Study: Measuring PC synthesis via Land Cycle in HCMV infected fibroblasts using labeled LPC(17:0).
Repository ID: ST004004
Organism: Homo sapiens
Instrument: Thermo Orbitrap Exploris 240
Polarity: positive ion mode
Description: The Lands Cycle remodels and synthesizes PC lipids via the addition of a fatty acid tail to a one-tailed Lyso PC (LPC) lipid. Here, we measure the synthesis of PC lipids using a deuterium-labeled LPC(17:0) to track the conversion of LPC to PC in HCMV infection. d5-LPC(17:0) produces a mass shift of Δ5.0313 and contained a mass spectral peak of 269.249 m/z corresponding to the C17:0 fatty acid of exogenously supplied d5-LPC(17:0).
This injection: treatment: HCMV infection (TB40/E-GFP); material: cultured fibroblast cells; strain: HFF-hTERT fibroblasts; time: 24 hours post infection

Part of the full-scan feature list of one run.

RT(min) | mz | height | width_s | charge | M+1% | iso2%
7.36 | 686.1994 | 3.3e5 | 15 | 1 | 53 | -
7.36 | 784.5247 | 2.3e5 | 7 | - | - | -
7.36 | 762.5938 | 1.2e5 | 9 | - | - | -
7.37 | 736.5269 | 5.7e5 | 6 | 1 | 67 | -
7.37 | 679.5977 | 4.9e5 | 6 | 1 | 41 | -
7.37 | 1100.9401 | 4.3e5 | 3 | 1 | 69 | -
7.37 | 753.5225 | 3.3e5 | 8 | - | - | -
7.37 | 613.5185 | 2.4e5 | 4 | - | - | -
7.38 | 625.6236 | 4.0e5 | 4 | - | - | -
7.38 | 664.6394 | 2.9e5 | 3 | - | - | -
7.38 | 526.3161 | 2.2e5 | 19 | - | - | -
7.38 | 693.5615 | 1.8e5 | 14 | - | - | -
7.38 | 691.5460 | 1.5e5 | 11 | - | - | -
7.40 | 576.4749 | 5.2e5 | 4 | 1 | 46 | -
7.40 | 1098.0129 | 3.8e5 | 3 | - | - | -
7.40 | 413.3778 | 2.8e5 | 5 | - | - | -
7.40 | 853.5275 | 2.7e5 | 9 | - | - | -
7.40 | 829.5775 | 2.0e5 | 8 | - | - | -
7.40 | 657.5835 | 1.6e5 | 10 | - | - | -
7.40 | 595.5518 | 1.4e5 | 3 | - | - | -
7.41 | 1132.7710 | 5.5e5 | 5 | 1 | 66 | -
7.41 | 1154.7522 | 3.7e5 | 6 | 1 | 81 | -
7.41 | 696.6494 | 2.0e5 | 13 | - | - | -
7.41 | 583.5081 | 1.9e5 | 3 | - | - | -
7.41 | 858.5992 | 1.5e5 | 8 | - | - | -
7.41 | 616.5411 | 1.2e5 | 14 | - | - | -
7.41 | 872.6359 | 1.1e5 | 3 | - | - | -
7.42 | 794.6256 | 5.8e5 | 9 | 1 | 50 | -
7.42 | 731.6212 | 5.6e5 | 3 | - | - | -
7.42 | 847.5967 | 5.0e5 | 10 | 1 | 58 | -
7.42 | 816.5745 | 3.5e5 | 8 | - | - | -
7.42 | 831.5692 | 3.3e5 | 10 | - | - | -
7.42 | 700.5270 | 2.9e5 | 9 | 1 | 38 | -
7.42 | 722.5101 | 1.4e5 | 6 | - | - | -
7.44 | 736.5419 | 4.4e5 | 5 | - | - | -
7.44 | 692.5584 | 4.3e5 | 14 | - | - | -
7.44 | 757.6211 | 3.7e5 | 10 | - | - | -
7.44 | 607.3909 | 3.6e5 | 4 | - | - | -
7.44 | 824.5163 | 3.0e5 | 2 | - | - | -
7.44 | 843.5695 | 2.6e5 | 8 | - | - | -
